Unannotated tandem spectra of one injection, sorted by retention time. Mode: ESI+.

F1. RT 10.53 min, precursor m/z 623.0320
623.031,100% / 540.003,83% / 477.987,31% / 558.015,23% / 475.990,22% / 393.964,18% / 455.981,17% / 317.202,15% / 331.945,13% / 339.184,11% / 541.010,11% / 413.972,10% / 415.967,9% / 621.444,8% / 457.978,6% / 351.951,5% / 175.091,5% / 318.204,4% / 606.612,4% / 289.932,4% / 395.958,4% / 127.052,4%

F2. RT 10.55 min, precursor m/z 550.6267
550.626,100% / 296.321,5% / 298.335,3% / 548.622,2% / 381.170,2% / 547.343,1% / 295.136,1% / 235.118,1% / 356.379,1% / 223.056,1% / 233.101,1% / 491.324,1% / 123.018,1% / 465.255,1%

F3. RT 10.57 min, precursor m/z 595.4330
595.433,100% / 317.201,83% / 339.184,44% / 299.189,30% / 175.092,29% / 189.109,19% / 318.204,18% / 127.051,15% / 241.145,14% / 161.075,12% / 123.057,10% / 149.076,9% / 159.060,9% / 340.189,8% / 592.673,8% / 201.110,7% / 147.095,7% / 593.680,6% / 163.091,5% / 93.042,5% / 173.076,5% / 199.130,5% / 173.112,5% / 217.110,5% / 271.194,5% / 135.057,4% / 281.176,4% / 111.055,4% / 235.116,4% / 135.094,4% / 133.079,4% / 300.190,4% / 190.113,3% / 99.022,3%

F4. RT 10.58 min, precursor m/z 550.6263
550.627,100% / 296.320,5% / 298.338,3% / 223.078,1% / 300.317,1% / 107.940,1% / 297.321,1% / 548.386,1% / 356.380,1% / 446.179,1% / 385.225,1% / 535.580,1% / 276.260,1%

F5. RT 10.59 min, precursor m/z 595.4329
317.201,100% / 595.433,95% / 339.185,51% / 175.093,33% / 189.110,29% / 318.206,25% / 299.189,22% / 127.052,15% / 161.076,15% / 281.179,13% / 149.074,12% / 300.194,11% / 163.092,9% / 241.147,9% / 123.057,8% / 235.120,8% / 340.187,8% / 135.060,8% / 177.111,7% / 592.674,7% / 171.099,6% / 109.039,6% / 259.154,6% / 195.122,6% / 157.082,6% / 173.079,6% / 159.060,6% / 215.129,6% / 191.090,6% / 239.128,5% / 176.095,5% / 109.076,5% / 341.197,5% / 159.095,5% / 593.683,5% / 121.041,5%

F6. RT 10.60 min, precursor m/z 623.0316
623.034,100% / 540.003,72% / 621.446,35% / 317.202,33% / 477.986,26% / 558.014,23% / 475.991,16% / 393.963,16% / 339.183,13% / 455.986,12% / 331.945,11% / 175.094,10% / 541.009,9% / 415.964,9% / 189.109,8% / 413.972,8% / 351.951,6% / 299.187,6% / 478.988,6% / 290.914,5% / 123.056,5% / 318.203,5% / 287.934,5% / 161.075,4% / 457.980,4% / 353.951,4% / 241.143,4% / 269.920,4% / 349.956,4% / 311.933,4% / 159.059,4% / 127.051,4%

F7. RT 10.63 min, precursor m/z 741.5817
741.583,100% / 315.184,44% / 375.243,22% / 333.196,19% / 184.055,14% / 316.187,13% / 739.567,6% / 739.688,5% / 738.509,4% / 247.117,3% / 724.586,3% / 739.643,3% / 723.572,3% / 395.367,3% / 226.934,3% / 327.131,3% / 255.113,2% / 331.186,2% / 376.242,2% / 335.191,2% / 738.654,2% / 336.110,2% / 83.058,2% / 149.111,2% / 175.128,2% / 223.074,2% / 284.142,2% / 481.276,2%

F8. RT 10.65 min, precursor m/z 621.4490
540.004,100% / 477.985,37% / 621.447,37% / 317.202,36% / 558.016,36% / 475.994,24% / 393.967,23% / 455.983,18% / 339.182,18% / 415.965,12% / 413.971,11% / 606.615,10% / 541.001,9% / 331.945,9% / 189.108,8% / 619.439,7% / 318.205,7% / 175.093,7% / 291.924,7% / 107.062,6% / 290.915,6% / 299.194,6% / 281.177,6% / 478.995,6% / 289.933,6% / 619.402,5% / 127.051,5% / 349.953,5% / 125.967,5% / 351.952,5% / 340.186,5% / 239.126,4% / 559.020,4% / 269.930,4% / 165.069,4% / 333.940,4%

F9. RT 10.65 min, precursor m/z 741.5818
741.582,100% / 315.184,39% / 184.055,20% / 333.195,15% / 375.245,10% / 331.177,8% / 739.571,7% / 316.188,6% / 723.575,5% / 724.573,4% / 175.127,3% / 334.197,3% / 739.680,2% / 343.211,2% / 95.058,2% / 158.944,2% / 376.247,2% / 263.112,2% / 726.603,2% / 317.191,2%

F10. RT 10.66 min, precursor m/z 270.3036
270.303,100% / 186.205,33% / 102.100,6% / 226.239,6% / 107.059,4% / 227.240,3% / 204.047,3% / 138.105,3% / 158.168,3% / 94.039,3%

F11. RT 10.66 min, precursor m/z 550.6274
550.628,100% / 296.320,5% / 355.067,2% / 534.568,2% / 265.092,2% / 548.376,1% / 333.190,1% / 193.069,1% / 263.073,1% / 190.884,1% / 293.160,1% / 383.199,1% / 181.064,1% / 547.325,1% / 98.037,1%

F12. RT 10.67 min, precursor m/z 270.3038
270.303,100% / 186.203,43% / 226.239,12% / 102.100,7% / 158.169,6% / 227.245,4% / 254.235,4% / 114.102,3% / 128.119,3% / 268.254,3% / 184.193,3%

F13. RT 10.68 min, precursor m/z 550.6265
550.626,100% / 296.321,4% / 356.380,2% / 298.341,2% / 548.604,1% / 547.268,1% / 547.380,1% / 547.228,1% / 299.052,1% / 349.165,1% / 268.287,1% / 334.215,1% / 265.090,1% / 300.314,1% / 90.946,1% / 548.393,1%

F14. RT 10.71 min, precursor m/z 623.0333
623.032,100% / 540.004,85% / 477.982,27% / 558.015,27% / 475.990,17% / 455.981,14% / 393.965,14% / 415.967,10% / 413.971,10% / 317.203,7% / 606.623,6% / 541.012,6% / 331.944,6% / 621.441,5% / 457.979,5% / 291.928,5% / 290.916,4% / 373.958,4% / 351.954,4% / 289.930,4% / 329.954,4% / 602.024,4%

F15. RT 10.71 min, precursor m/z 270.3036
270.303,100% / 186.203,48% / 226.239,16% / 187.207,7% / 102.105,6% / 83.057,4% / 69.036,3% / 121.077,3% / 172.069,3% / 184.187,3% / 165.090,3% / 204.044,3%

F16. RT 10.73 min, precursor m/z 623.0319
623.033,100% / 540.005,89% / 477.986,34% / 558.018,20% / 455.983,19% / 475.990,16% / 393.969,13% / 331.944,12% / 413.970,11% / 351.951,11% / 606.613,10% / 541.008,10% / 289.932,10% / 415.966,7% / 621.430,7% / 457.974,6% / 291.926,6% / 371.964,5% / 248.966,5% / 287.936,5% / 395.971,4%

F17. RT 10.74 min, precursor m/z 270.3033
270.303,100% / 186.204,37% / 226.238,12% / 230.124,4% / 254.243,3% / 228.122,3% / 102.098,3% / 184.103,3% / 95.061,2% / 240.085,2%

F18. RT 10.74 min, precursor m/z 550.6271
550.627,100% / 296.320,5% / 251.113,2% / 547.426,2% / 298.338,2% / 90.947,1% / 200.934,1% / 547.381,1% / 548.388,1% / 237.094,1% / 191.049,1% / 355.060,1% / 267.105,1% / 123.055,1% / 205.068,1% / 297.319,1% / 289.135,1% / 282.304,1% / 307.112,1% / 339.171,1% / 176.991,1%

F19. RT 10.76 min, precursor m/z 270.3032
270.303,100% / 186.204,34% / 226.238,16% / 227.248,4% / 204.042,4% / 230.128,3% / 144.999,3% / 158.166,3% / 102.101,3% / 135.055,3% / 184.184,2%

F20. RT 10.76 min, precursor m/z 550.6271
550.627,100% / 296.321,7% / 298.334,4% / 547.386,2% / 300.309,2% / 297.323,2% / 483.260,1% / 223.078,1% / 309.122,1% / 317.198,1% / 195.080,1% / 221.101,1% / 355.063,1% / 177.069,1% / 534.598,1% / 90.949,1%

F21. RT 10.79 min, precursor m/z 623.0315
623.030,100% / 540.003,74% / 477.986,29% / 558.018,25% / 475.992,24% / 393.964,17% / 455.983,11% / 415.965,11% / 541.008,10% / 413.972,10% / 606.614,9% / 331.945,7% / 269.924,6% / 351.951,5% / 559.021,5% / 289.932,5% / 290.917,5% / 457.983,4% / 329.951,4% / 125.969,4% / 287.936,4% / 476.991,4% / 353.952,4% / 204.960,3% / 395.962,3%

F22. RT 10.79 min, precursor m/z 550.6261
550.628,100% / 296.321,8% / 298.336,6% / 123.017,3% / 158.944,2% / 356.376,2% / 548.609,2% / 90.949,2% / 534.602,1% / 216.904,1% / 352.376,1% / 548.482,1% / 483.241,1% / 223.043,1%

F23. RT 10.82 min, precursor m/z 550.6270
550.628,100% / 296.319,6% / 298.337,4% / 547.376,2% / 175.016,2% / 229.004,2% / 548.387,2% / 356.378,1% / 534.590,1% / 297.329,1% / 303.130,1% / 219.082,1% / 547.512,1% / 141.068,1% / 209.061,1% / 72.998,1% / 205.104,1% / 297.138,1% / 307.141,1% / 435.220,1% / 547.461,1%

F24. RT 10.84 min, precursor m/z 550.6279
550.627,100% / 296.318,6% / 548.352,3% / 298.338,2% / 547.318,2% / 534.605,2% / 315.184,2% / 176.998,1% / 300.312,1% / 356.381,1% / 333.190,1% / 459.367,1% / 123.019,1% / 297.328,1% / 195.085,1% / 223.049,1% / 293.160,1% / 107.939,1% / 547.379,1% / 327.137,1%

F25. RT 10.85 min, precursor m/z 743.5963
743.598,100% / 375.244,53% / 741.582,52% / 315.182,21% / 376.248,18% / 184.055,18% / 383.360,7% / 740.581,6% / 316.188,5% / 301.278,3% / 147.095,3% / 723.578,3% / 333.200,3% / 347.244,3% / 149.111,3% / 319.182,3% / 740.722,3% / 369.345,3% / 365.262,3% / 377.253,3% / 185.060,2% / 740.661,2% / 253.126,2% / 193.067,2% / 181.069,2% / 301.125,2% / 137.035,2% / 159.099,2%

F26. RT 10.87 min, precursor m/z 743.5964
743.596,100% / 375.244,63% / 741.579,55% / 184.055,25% / 315.184,24% / 376.249,9% / 333.198,7% / 740.567,7% / 226.935,5% / 347.253,5% / 334.201,5% / 383.361,5% / 723.589,5% / 359.210,4% / 316.185,4% / 175.130,4% / 377.251,4% / 739.611,3% / 724.573,3% / 229.181,3% / 349.266,3% / 111.093,3% / 331.176,3%

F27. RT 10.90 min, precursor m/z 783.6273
783.629,100% / 375.244,49% / 376.249,16% / 781.634,6% / 377.247,5% / 715.585,3% / 781.552,3% / 780.648,3% / 781.506,3% / 780.721,3% / 223.116,3% / 781.172,2% / 623.547,2% / 387.247,2% / 293.199,2% / 226.939,2% / 184.059,2%

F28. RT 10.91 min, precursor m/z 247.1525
124.063,100% / 148.064,24% / 165.092,11% / 107.034,9% / 125.065,7% / 137.946,6% / 136.950,5% / 66.004,5% / 115.937,5% / 149.073,5%

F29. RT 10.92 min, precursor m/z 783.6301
783.630,100% / 375.243,57% / 376.247,14% / 781.617,5% / 387.240,3% / 405.258,3% / 226.933,3% / 237.098,2%

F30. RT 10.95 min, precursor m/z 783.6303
783.630,100% / 375.243,48% / 376.246,9% / 124.063,6% / 387.246,5% / 405.252,3% / 781.608,3% / 781.696,3% / 781.513,3% / 184.052,2% / 781.195,2% / 158.945,2% / 780.520,2%

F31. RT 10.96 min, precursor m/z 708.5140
607.391,100% / 551.327,99% / 663.454,74% / 495.264,71% / 608.393,44% / 664.455,32% / 552.330,31% / 496.267,22% / 439.199,15% / 553.333,9% / 609.396,8% / 665.461,7% / 440.201,6% / 497.267,5%

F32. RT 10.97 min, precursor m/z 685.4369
685.437,100%

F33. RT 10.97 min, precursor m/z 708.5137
551.327,100% / 607.391,96% / 495.263,77% / 663.455,69% / 608.395,39% / 664.459,32% / 552.332,32% / 496.268,23% / 439.198,17% / 553.336,9% / 609.396,7% / 665.463,6% / 440.201,5% / 497.272,4%

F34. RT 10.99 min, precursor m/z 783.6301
783.627,100% / 375.245,42% / 124.063,41% / 376.245,6% / 781.663,4% / 387.245,4% / 781.617,4% / 125.067,4% / 781.570,3% / 123.066,3% / 781.514,3% / 184.057,2% / 780.727,2% / 122.071,2% / 123.018,2% / 373.233,2% / 226.933,2% / 780.452,2%

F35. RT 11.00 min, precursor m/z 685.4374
685.437,100%

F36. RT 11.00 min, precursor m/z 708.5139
607.391,100% / 551.327,99% / 495.263,90% / 663.455,70% / 608.395,40% / 664.458,37% / 552.330,36% / 496.266,30% / 439.199,15% / 665.458,9% / 609.397,8% / 553.335,8% / 497.268,5% / 440.202,4%

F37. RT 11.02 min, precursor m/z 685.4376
685.437,100%

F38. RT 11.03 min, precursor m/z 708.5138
551.327,100% / 607.391,97% / 495.263,88% / 663.454,73% / 608.395,36% / 552.331,36% / 664.457,34% / 496.267,29% / 439.198,15% / 609.399,11% / 553.334,9% / 665.459,8% / 497.270,5% / 440.205,4%

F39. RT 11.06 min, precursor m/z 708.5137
607.389,100% / 551.326,90% / 663.453,80% / 495.263,76% / 608.396,41% / 664.458,37% / 552.332,35% / 496.266,25% / 439.202,18% / 609.397,9% / 553.338,8% / 665.454,6% / 497.265,6%

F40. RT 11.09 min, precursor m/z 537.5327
282.268,100% / 299.296,24% / 283.271,23% / 281.284,20% / 300.299,6%

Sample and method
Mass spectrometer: maXis
Preparation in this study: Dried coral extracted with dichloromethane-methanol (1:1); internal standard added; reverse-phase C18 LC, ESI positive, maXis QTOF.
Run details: run type: standard; extract: dichloromethane-methanol (1:1); method: C18 reverse phase, ESI positive, maXis
Data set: Sarcophyton coral samples from Palau
Keywords: coral
Accession: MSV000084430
